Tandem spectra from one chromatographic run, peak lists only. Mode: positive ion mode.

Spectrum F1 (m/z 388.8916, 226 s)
115.0853/678
120.0802/999
121.0852/452
123.0816/239
132.0811/330
158.0565/205
159.0906/598
170.0624/223
175.0897/659
225.1079/258
287.1509/276
306.1599/242
345.7065/202
351.6899/295

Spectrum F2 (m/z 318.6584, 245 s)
103.0538/202
110.0693/413
117.0067/214
120.0791/999
121.0824/298
130.0074/304
156.0778/481
175.0896/298
176.0918/189
187.0589/205
227.9202/186
230.9316/267
253.1441/186
283.9276/214

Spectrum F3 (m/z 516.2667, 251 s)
126.0220/677
141.0759/729
185.0340/583
191.0129/739
207.0442/604
217.0300/625
247.1418/572
251.0366/604
267.1186/687
273.8841/656
310.8730/625
442.2302/999
444.2624/593
472.2795/885

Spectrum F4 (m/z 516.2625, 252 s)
109.0688/540
129.0991/500
137.0603/532
202.0650/631
205.1203/549
210.1138/590
250.0663/540
252.1319/524
255.1239/524
286.1116/999
295.3583/500
458.2042/573
472.2617/647
503.2136/704

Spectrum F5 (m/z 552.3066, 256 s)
179.1154/76
184.0746/999
185.0761/155
191.9189/77
202.0691/73
231.1727/90
277.1772/139
310.0138/69
311.1712/68
327.1336/66
330.9240/93
351.2202/99
424.4828/69
457.8550/69

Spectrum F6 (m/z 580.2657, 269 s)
125.0942/135
137.0576/121
179.1047/133
201.1193/169
211.1449/142
281.1444/148
285.1888/194
303.1955/999
304.1964/188
327.1335/127
338.1822/129
345.8967/127
377.2187/236
461.2508/129

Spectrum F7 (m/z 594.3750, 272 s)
104.1071/568
120.0858/110
132.1021/246
348.6633/111
378.1469/117
393.7855/131
439.1884/115
501.5450/124
506.2403/145
558.3414/636
559.3345/338
576.1748/124
576.3521/999
577.3564/554

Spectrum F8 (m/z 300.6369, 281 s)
96.0903/231
125.0966/242
141.0510/246
158.1007/235
159.1158/239
180.0571/272
208.1054/239
222.1323/415
226.1187/264
230.1214/239
235.1255/364
244.1316/999
246.1357/253
272.1022/275

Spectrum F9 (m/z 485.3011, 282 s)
133.1008/231
278.6980/157
304.6835/168
317.1227/176
333.1189/165
337.2501/350
338.2565/239
345.7239/155
412.2883/999
413.2886/261
448.2981/192
466.3213/185
470.2800/187
483.2255/176

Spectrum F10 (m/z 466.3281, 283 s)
158.0829/332
159.1163/400
161.1319/332
199.1477/341
213.1638/415
225.1631/293
227.1398/438
227.1806/560
228.1477/322
319.2430/677
337.2515/731
338.2540/524
412.2837/999
413.2879/462

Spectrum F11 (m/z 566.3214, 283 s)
104.1021/56
125.9349/59
162.9695/69
184.0732/999
185.0769/65
221.1257/56
249.1954/57
257.0316/56
277.1819/229
278.1844/148
351.2169/222
361.1935/57
431.0687/57
449.5466/64

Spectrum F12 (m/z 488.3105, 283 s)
120.0771/438
205.1243/424
228.0195/493
232.0430/513
235.1211/452
259.0905/479
269.0443/431
344.3737/506
358.8259/479
389.0806/513
413.2513/671
413.2981/527
428.8403/438
470.2883/999

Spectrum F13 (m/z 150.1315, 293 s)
91.0530/44
105.0735/44
120.0802/189
122.0946/46
134.0956/558
135.1041/999
136.1071/167
150.1286/191

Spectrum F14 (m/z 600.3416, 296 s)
109.1001/97
124.9964/97
142.0705/132
158.9625/113
161.1303/120
167.1114/113
184.0730/999
185.0782/253
259.0136/104
284.2431/115
309.1595/103
434.4388/113
477.9711/108
508.2309/101

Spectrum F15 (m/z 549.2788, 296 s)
219.1431/585
265.0734/676
291.1699/717
335.1261/615
342.1209/625
358.1306/625
377.2246/999
395.1852/878
419.2059/717
422.3494/676
446.5431/615
461.2725/606
527.3589/676
547.2463/999

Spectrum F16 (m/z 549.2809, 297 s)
253.1377/915
261.0481/999
263.1584/845
265.1088/802
279.1026/802
308.1872/802
311.1465/901
326.1551/887
351.8928/901
360.1463/830
361.6548/915
405.2576/788
455.3798/802
498.4790/943

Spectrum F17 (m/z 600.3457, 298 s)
113.0854/182
179.1020/167
184.0731/999
210.1455/170
283.1803/170
293.1733/170
295.1462/237
323.1394/173
349.1393/167
395.2205/191
401.0977/194
401.1894/188
402.9013/194
415.9644/182

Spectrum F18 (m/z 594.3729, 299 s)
104.1079/844
132.1017/532
158.9599/383
233.1051/514
260.0490/425
268.1212/353
303.1942/999
331.1846/485
332.0326/383
378.2282/479
385.1295/365
429.1574/365
439.9520/353
457.2120/514

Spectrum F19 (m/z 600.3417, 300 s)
104.1054/373
151.1150/167
158.9624/112
184.0730/999
185.0815/131
205.1214/123
220.1310/112
255.0888/118
265.1671/107
327.2390/123
345.2476/190
401.2666/134
470.0804/129
583.3099/158

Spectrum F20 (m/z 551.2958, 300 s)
120.1057/110
136.0489/113
138.0900/101
166.0610/108
223.0971/110
259.0748/145
303.2466/113
307.1483/113
358.1200/210
385.0522/107
388.2259/105
407.1235/100
544.8044/101
549.2672/999

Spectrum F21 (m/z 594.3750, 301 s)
104.1049/551
107.9640/351
128.0747/283
132.1017/507
195.0779/288
197.1151/327
287.1161/302
303.1915/999
377.1809/424
377.2403/400
405.0501/312
417.2081/327
419.4673/385
488.7130/341

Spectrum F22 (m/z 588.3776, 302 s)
104.1072/83
115.0369/83
141.0879/72
184.0742/999
184.1149/80
185.0730/237
221.1128/72
309.0864/72
319.8713/69
321.2075/69
405.3053/102
473.2234/74
501.2654/79
570.3865/74

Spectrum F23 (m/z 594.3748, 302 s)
104.1078/999
132.0991/458
205.1217/475
211.1106/525
222.1202/583
279.1169/541
331.1309/683
339.1387/466
341.1575/483
378.9183/641
389.9334/516
517.3167/516
579.3524/516
582.3165/491

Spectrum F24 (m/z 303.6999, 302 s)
95.0862/183
123.0767/166
124.9978/265
125.0633/164
125.0944/164
126.0445/186
131.0824/161
143.0021/156
180.1426/180
184.0734/999
194.0923/161
212.1529/166
268.0142/172
293.2783/166

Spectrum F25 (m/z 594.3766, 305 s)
104.1070/406
117.9991/115
181.1668/135
194.1225/118
241.2113/118
293.0643/118
305.2130/999
306.2142/181
307.1609/118
379.2425/563
411.2703/313
415.9725/118
423.1429/122
592.3535/179

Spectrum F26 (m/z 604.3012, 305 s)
104.1056/206
131.0830/168
173.0225/164
184.0746/999
199.1532/136
207.9960/175
213.1131/146
213.1654/146
224.1323/153
347.2587/233
379.2571/147
419.2815/141
421.2959/274
601.3373/127

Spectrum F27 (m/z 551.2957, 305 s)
177.0915/172
184.0741/178
201.0375/175
255.1556/216
265.1477/193
275.1370/172
281.0477/175
285.0690/187
291.1629/181
359.1425/279
382.0114/216
425.8286/172
445.9543/175
549.2645/999

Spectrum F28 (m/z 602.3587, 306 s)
104.1059/373
184.0725/999
185.0122/196
192.1118/196
223.1531/205
299.2427/199
304.0749/231
409.8458/225
424.2448/218
437.2387/212
438.0839/269
443.9266/202
514.7479/199
600.3031/212

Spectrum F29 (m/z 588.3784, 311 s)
109.1002/97
125.0054/138
184.0728/999
185.0802/181
187.1463/101
259.1388/130
290.9937/106
352.0465/94
389.2264/140
429.0345/101
431.1519/108
475.4166/98
521.2168/108
553.8955/98

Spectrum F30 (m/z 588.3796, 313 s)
104.1055/107
123.0377/139
152.0420/126
184.0732/999
208.1434/114
217.1277/112
328.0572/126
331.2587/127
390.1273/145
391.9730/124
405.2869/108
406.3042/108
440.2590/146
531.2714/139

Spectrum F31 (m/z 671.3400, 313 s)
104.1093/604
120.0796/708
143.1140/778
177.1026/999
201.1170/616
211.0645/616
237.0266/732
265.1743/627
326.0733/650
344.6551/987
483.8332/767
521.1400/686
522.4765/616
561.1750/697

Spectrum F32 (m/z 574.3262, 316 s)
177.0941/152
184.0743/999
211.1449/152
274.8597/176
316.6718/163
351.1838/155
362.8405/224
363.1628/168
364.1913/149
389.2202/149
405.2697/195
413.7754/165
448.2197/264
460.9388/149

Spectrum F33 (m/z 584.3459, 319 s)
104.1020/111
104.1212/65
124.9985/81
177.0227/61
184.0730/999
201.1588/53
247.1636/53
264.1700/53
271.1277/58
278.1525/54
339.1235/53
363.2083/66
566.3182/106
567.3210/59

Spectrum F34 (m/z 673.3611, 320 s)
119.0844/574
121.1010/449
131.0843/401
161.1323/457
163.0593/559
171.1138/369
173.1317/432
213.1651/411
215.1786/999
229.1938/577
239.1799/675
257.1902/679
275.2031/503
349.2357/548

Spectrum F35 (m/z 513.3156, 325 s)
119.0833/460
133.0992/473
135.1147/500
149.1346/480
159.1160/753
161.1320/633
175.1467/999
183.1196/523
184.0734/446
197.1357/423
215.1794/986
229.1923/436
241.1927/536
259.2057/579

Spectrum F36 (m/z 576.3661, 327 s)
104.1060/982
132.1008/564
163.0710/143
176.0918/139
178.1101/258
184.0739/139
218.0924/154
231.1372/146
234.1375/154
345.0052/139
386.2121/139
388.2877/193
560.3595/999
561.3642/393

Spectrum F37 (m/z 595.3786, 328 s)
109.0625/69
132.1002/83
216.9945/71
295.1187/72
306.1578/149
365.2400/74
423.1507/71
433.3188/81
468.2564/999
469.2643/229
481.0863/71
481.8069/73
527.7329/79
531.3325/69

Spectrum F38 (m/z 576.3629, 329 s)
104.1063/290
104.1274/66
105.1068/125
125.0943/69
132.1011/317
142.1511/72
184.0727/200
185.0746/116
253.1062/100
321.9280/65
429.1619/83
434.3060/68
560.3480/93
576.3546/999

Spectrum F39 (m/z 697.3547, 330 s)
125.0943/758
179.0995/701
181.1187/654
293.1429/689
333.2488/654
357.2443/666
372.0151/815
399.0321/701
432.2513/999
486.0147/769
590.6296/678
594.8596/689
651.4863/827
695.3491/976

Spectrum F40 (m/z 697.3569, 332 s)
104.1110/999
133.0888/780
177.0914/794
180.1074/753
189.1414/862
228.9367/808
281.1442/903
322.0847/767
343.2293/767
376.9789/767
399.2690/917
479.2809/767
495.6833/753
543.1691/726

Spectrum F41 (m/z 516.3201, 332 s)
117.0691/95
145.1013/97
147.0327/100
149.0936/120
151.1492/112
184.0721/999
185.0825/162
206.1629/109
241.1988/197
267.1280/92
279.0725/107
313.2456/114
388.2209/94
436.8432/102

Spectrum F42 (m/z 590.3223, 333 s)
104.1066/189
106.0490/128
131.0844/178
173.0198/163
184.0727/527
270.2308/131
295.2405/187
313.2584/270
387.2893/999
388.2912/443
389.2908/127
405.2961/237
504.2682/220
588.3584/231

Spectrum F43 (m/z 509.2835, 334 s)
97.0662/916
101.9456/999
119.0805/833
167.1449/819
231.1315/860
233.0477/805
246.9855/999
251.1131/791
261.9173/833
331.6596/874
373.1869/889
382.0818/791
388.8924/819
396.8685/999

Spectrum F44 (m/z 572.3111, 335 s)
117.0693/238
131.0851/360
135.1149/207
166.1276/201
175.1110/201
183.1127/375
201.1623/250
215.1771/356
286.2634/204
320.8365/219
373.1678/225
387.2864/999
388.2905/518
465.8748/216

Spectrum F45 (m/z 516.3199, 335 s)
104.1068/441
135.0062/78
159.1132/76
168.0802/84
184.0744/999
184.9718/70
185.0737/118
215.1811/71
233.1085/76
258.1083/138
306.2064/76
369.1535/85
457.1828/71
513.2640/79

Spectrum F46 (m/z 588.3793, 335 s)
161.1304/51
184.0737/999
185.0758/130
186.0832/52
191.1010/56
191.1836/50
199.0224/57
313.2570/70
377.3082/57
387.2908/203
388.2947/76
388.3550/60
405.2981/63
531.3290/50

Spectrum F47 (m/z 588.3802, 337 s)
123.0798/144
135.1154/198
147.1149/265
173.0225/147
175.1149/201
184.0747/999
189.1268/168
191.1418/168
217.1591/203
264.9242/145
331.2660/207
387.2850/315
388.2975/231
403.2820/371

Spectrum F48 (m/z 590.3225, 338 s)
133.0993/106
173.0233/165
173.1335/110
184.0740/999
191.1400/194
207.1380/113
260.0526/103
313.2490/119
329.2413/162
369.2795/113
387.2896/316
388.2964/212
403.2836/256
570.3516/112

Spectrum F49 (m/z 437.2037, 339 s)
118.9589/579
125.0944/532
126.0266/644
229.0848/570
287.1700/551
296.8861/766
303.1207/747
312.9117/579
313.2005/579
324.8665/570
342.3641/597
343.1415/616
378.2289/999
411.1891/607

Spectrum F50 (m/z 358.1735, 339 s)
121.1001/419
147.0305/449
156.0357/585
158.9948/284
182.0320/301
191.0363/294
196.1098/281
228.0562/346
261.0259/249
275.0445/242
277.1384/999
293.0520/461
311.0620/404
317.1765/319

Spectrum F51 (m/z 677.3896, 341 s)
123.0878/217
145.0486/299
151.1492/359
163.0622/287
163.1476/444
239.1817/253
243.2128/555
261.2215/603
262.2230/245
335.2584/380
353.2708/241
354.2650/263
533.2618/235
675.3521/999

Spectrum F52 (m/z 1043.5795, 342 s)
107.9615/93
136.0762/97
193.0809/82
329.2203/78
353.1850/82
435.2345/85
493.2841/79
530.7587/78
533.2725/999
534.2728/545
535.2836/124
559.2460/87
624.1541/78
850.8580/78

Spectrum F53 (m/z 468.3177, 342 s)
97.0992/162
104.1048/296
153.0890/169
184.0732/999
185.0836/256
201.1584/176
219.0542/164
237.0317/174
272.1210/174
285.2443/256
294.0902/174
357.2021/162
379.1765/171
382.9371/164

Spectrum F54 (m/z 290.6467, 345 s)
104.1047/323
105.0703/190
112.9918/249
124.9992/804
162.9464/397
166.0646/216
180.9573/233
181.0259/232
184.0745/999
193.0538/238
198.9720/191
210.9688/290
240.0995/644
252.1007/198

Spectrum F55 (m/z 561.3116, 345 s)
97.0622/92
104.1081/84
146.9790/226
184.0766/198
202.0292/105
216.1659/93
291.0136/156
359.2583/120
381.2413/213
387.2887/118
505.2299/999
507.2617/84
542.3087/113
559.2351/86

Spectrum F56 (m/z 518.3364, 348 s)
104.1059/185
106.1147/44
117.0669/46
166.0631/67
184.0737/999
185.0797/115
235.1309/48
245.0435/44
258.1112/87
264.1226/51
276.1280/45
364.1758/43
392.8697/46
518.3300/45

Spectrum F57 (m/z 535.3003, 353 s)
104.1066/999
105.1125/226
106.0655/226
132.0992/274
156.0325/200
176.0388/226
178.1085/200
225.1612/186
226.9475/186
239.1046/171
258.0276/168
293.1288/183
367.1326/168
533.2655/206

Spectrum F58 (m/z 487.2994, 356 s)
101.0613/540
157.0786/532
165.0263/578
174.0800/706
185.0413/990
185.0800/550
191.1521/586
220.9202/559
259.0872/999
280.2576/660
301.1047/522
361.2350/660
364.2256/522
371.1634/568

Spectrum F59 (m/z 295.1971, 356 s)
109.0612/158
118.9913/110
119.0065/138
123.0838/110
129.0290/113
137.0603/999
138.0614/131
151.0759/196
162.1297/144
165.0186/158
177.0201/129
177.1287/117
253.1030/131
273.1139/123

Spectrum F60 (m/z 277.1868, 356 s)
106.0697/239
107.0826/195
109.0653/289
112.9184/205
118.0683/198
124.9998/242
131.0101/215
131.0876/353
137.0611/999
151.0735/232
167.0419/212
169.1034/249
181.9740/215
184.0815/246

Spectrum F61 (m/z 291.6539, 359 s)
104.1048/543
112.9901/418
119.0847/288
125.0002/496
145.1038/266
162.9456/253
166.0632/690
180.9565/258
184.0746/972
192.9574/493
198.9688/309
210.9659/304
240.0985/999
246.9884/397

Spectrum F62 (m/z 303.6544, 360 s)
104.1053/287
124.9996/275
130.0269/213
158.0380/138
162.9460/136
166.0643/184
180.9571/251
181.0237/522
184.0735/916
192.9585/181
210.9705/159
240.0335/134
240.0984/999
265.1093/132

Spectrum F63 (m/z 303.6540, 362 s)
104.1062/545
109.1054/284
162.9431/253
174.8820/257
175.0992/253
184.0716/620
210.0882/344
210.9718/276
212.2367/999
240.1015/687
241.1083/387
255.0988/261
258.9691/253
265.1126/269

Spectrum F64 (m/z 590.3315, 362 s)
146.9827/420
184.0724/999
240.1011/104
331.2647/112
343.1938/109
385.2633/104
405.3042/363
407.2530/233
408.2592/102
418.3007/115
531.2520/247
532.2486/106
533.2532/102
570.3532/107

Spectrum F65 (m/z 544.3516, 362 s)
104.1063/123
105.0720/60
177.0865/66
181.1189/63
184.0739/999
185.0820/105
221.1129/65
258.1090/157
331.2577/62
337.2905/92
434.8127/68
483.2468/118
484.2464/115
505.2227/72

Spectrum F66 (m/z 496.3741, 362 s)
105.1087/191
162.1172/176
184.0697/416
217.8696/173
231.1347/179
236.1501/999
261.2126/200
263.1977/188
279.1231/176
309.1703/188
365.9906/188
374.8846/179
478.3490/307
479.3490/452

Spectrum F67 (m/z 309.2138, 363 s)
95.0862/199
105.0638/179
109.0613/366
123.0837/226
137.0604/999
138.0656/190
147.1174/196
160.1115/173
163.9494/167
164.9907/167
165.0828/220
171.1187/205
259.1100/190
263.0815/229

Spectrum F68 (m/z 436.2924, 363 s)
110.0946/156
135.1171/82
137.1326/119
138.1296/84
167.0008/91
207.0872/85
264.2690/999
265.2719/95
268.0659/89
282.2764/738
283.2780/105
283.9379/84
362.2445/141
417.2930/87

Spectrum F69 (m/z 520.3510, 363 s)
104.1066/649
124.9985/141
148.1160/115
161.1353/149
184.0730/999
185.0801/168
242.0375/127
258.1143/170
277.1346/117
320.0917/125
331.2681/127
345.1867/155
378.2750/124
432.2802/149

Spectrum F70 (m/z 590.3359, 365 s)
104.1064/765
105.1126/101
146.9828/133
151.1297/92
173.0312/94
184.0707/137
275.1470/83
385.2625/104
405.2974/106
407.2488/139
531.2454/999
532.2489/430
533.2465/103
545.2961/112

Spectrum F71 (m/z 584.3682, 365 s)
104.1050/133
145.0943/140
156.0328/158
177.1048/147
197.1148/165
276.1250/158
295.1463/161
390.1255/135
395.2009/133
418.9410/163
481.2628/207
519.3775/142
525.2802/999
526.2831/363

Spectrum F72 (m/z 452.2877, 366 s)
123.0395/185
124.9939/179
151.1442/179
191.1088/179
203.0201/176
237.2219/419
280.2586/352
281.1441/200
284.0849/194
311.2551/999
312.2595/343
313.2630/243
367.8574/182
389.2213/197

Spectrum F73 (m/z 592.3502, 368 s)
119.0844/68
146.9821/999
147.9850/73
184.0689/81
207.9958/144
240.0989/63
349.2702/66
387.2880/472
388.2960/194
405.2984/79
409.2665/235
410.2713/104
533.2607/464
534.2643/178

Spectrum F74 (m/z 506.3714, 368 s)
98.0626/145
104.1064/999
124.9970/318
184.0728/813
185.0768/130
197.0836/122
240.0994/202
263.1645/120
294.1140/140
349.2837/112
361.1888/112
368.1703/122
399.2617/112
403.8959/124

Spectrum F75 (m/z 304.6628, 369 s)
104.1058/345
121.1009/213
124.9941/222
133.1028/216
146.1029/245
156.0303/226
159.1181/284
163.1068/219
173.0318/239
184.0742/667
192.9565/374
201.0121/222
240.0992/999
277.1412/242

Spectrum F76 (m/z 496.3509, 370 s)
107.0847/123
121.1094/128
139.1090/112
159.0553/110
184.0735/999
185.0800/180
221.0475/126
310.8835/117
313.2615/192
348.9052/126
349.2436/112
432.0940/114
493.2544/112
493.3041/124

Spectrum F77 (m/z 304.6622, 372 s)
91.0502/356
105.0756/404
116.0654/390
145.1010/356
154.9418/312
184.0764/999
185.0117/356
212.2419/400
230.9885/473
240.0407/312
243.1340/419
247.1599/390
248.9245/322
280.0822/551

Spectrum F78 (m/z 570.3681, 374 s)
104.1059/226
125.0582/79
146.9793/96
161.0008/74
184.0724/999
221.1236/92
239.2087/75
353.0275/87
369.2054/113
389.2834/71
456.8064/83
509.2793/129
553.3463/80
567.3410/74

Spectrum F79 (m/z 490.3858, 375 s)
104.1037/999
105.1114/317
132.1011/564
195.0054/382
201.1246/376
244.1656/306
251.1370/576
260.0262/376
275.2125/564
295.0125/312
315.1255/323
377.1602/341
401.8747/317
439.1753/382

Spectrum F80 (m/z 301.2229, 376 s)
117.0686/542
119.0840/241
121.0975/279
131.0855/999
132.0865/281
133.1014/192
135.1164/362
145.1016/557
147.0786/250
157.0996/267
159.1183/344
171.1192/190
181.1077/190
189.1770/195

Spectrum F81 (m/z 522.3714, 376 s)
124.9989/31
184.0728/999
185.0755/153
236.1467/213
332.2319/31
460.2476/51
504.3741/35
505.3734/41
522.3785/96

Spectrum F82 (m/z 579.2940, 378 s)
115.0389/54
149.0213/65
177.0940/81
201.0147/51
212.9824/63
230.9942/256
249.0021/62
251.0020/51
313.2686/103
341.0463/215
342.0504/55
353.2657/999
354.2656/245
395.2737/67

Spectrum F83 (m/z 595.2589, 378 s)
182.9955/493
219.1399/397
264.9691/575
282.9801/999
284.9713/411
335.6578/390
341.2118/993
359.0064/465
381.2258/438
385.1488/431
443.1006/404
467.2065/431
538.2406/438
551.2977/418

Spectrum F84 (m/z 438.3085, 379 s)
155.0392/87
266.3346/999
284.3481/275
285.3498/55
364.3322/43

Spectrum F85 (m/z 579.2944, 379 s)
104.1264/188
231.0379/130
249.0505/97
260.8037/117
261.2234/87
269.7132/112
279.2258/107
339.2375/90
341.1144/229
353.3338/999
354.3365/160
357.2363/270
482.4516/77
577.4468/84

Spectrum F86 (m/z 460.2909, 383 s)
120.9657/115
145.9946/90
176.9924/823
178.9930/108
195.0053/79
195.0610/65
195.9988/69
237.1488/69
245.0345/68
266.2787/68
320.9040/74
399.2249/226
417.2370/999
418.2397/163

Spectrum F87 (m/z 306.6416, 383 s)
95.0855/387
107.0847/459
118.9209/415
124.9970/346
136.9307/959
154.9423/580
162.9481/407
172.9532/383
181.0288/443
184.0742/858
192.9586/447
210.9669/693
228.9830/354
240.0971/999

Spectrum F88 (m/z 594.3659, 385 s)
95.0824/152
146.9827/209
184.0744/262
204.0470/202
207.9987/999
266.1019/164
283.0436/185
301.7825/190
331.2107/171
389.3052/193
411.2885/154
436.1126/156
535.2764/183
537.2684/156

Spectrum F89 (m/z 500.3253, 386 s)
57.0625/90
106.0649/865
124.0750/999
124.9995/201
151.0110/92
180.8405/92
181.0246/146
186.0324/193
204.0453/344
240.9491/92
244.0700/94
260.0722/345
261.0731/129
297.1640/93

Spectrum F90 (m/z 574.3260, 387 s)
104.1062/111
106.0494/124
125.0005/100
173.0222/143
184.0737/999
187.1464/95
191.1827/114
203.1840/94
297.2578/86
315.2742/97
372.2218/97
389.3058/656
390.3081/255
391.3137/120

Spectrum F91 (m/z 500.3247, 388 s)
106.0637/734
124.0746/999
124.9982/217
154.9509/214
184.0716/205
186.0374/235
204.0423/545
226.9600/199
260.0720/602
340.2352/190
346.3266/184
355.1618/304
371.2173/187
481.2444/196

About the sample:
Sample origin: Acropora yongei
Acquired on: maXis
Material: coral tissue extract
Extract: 70% methanol
Method: C18 UPLC, positive ESI, maXis Q-TOF
Dataset: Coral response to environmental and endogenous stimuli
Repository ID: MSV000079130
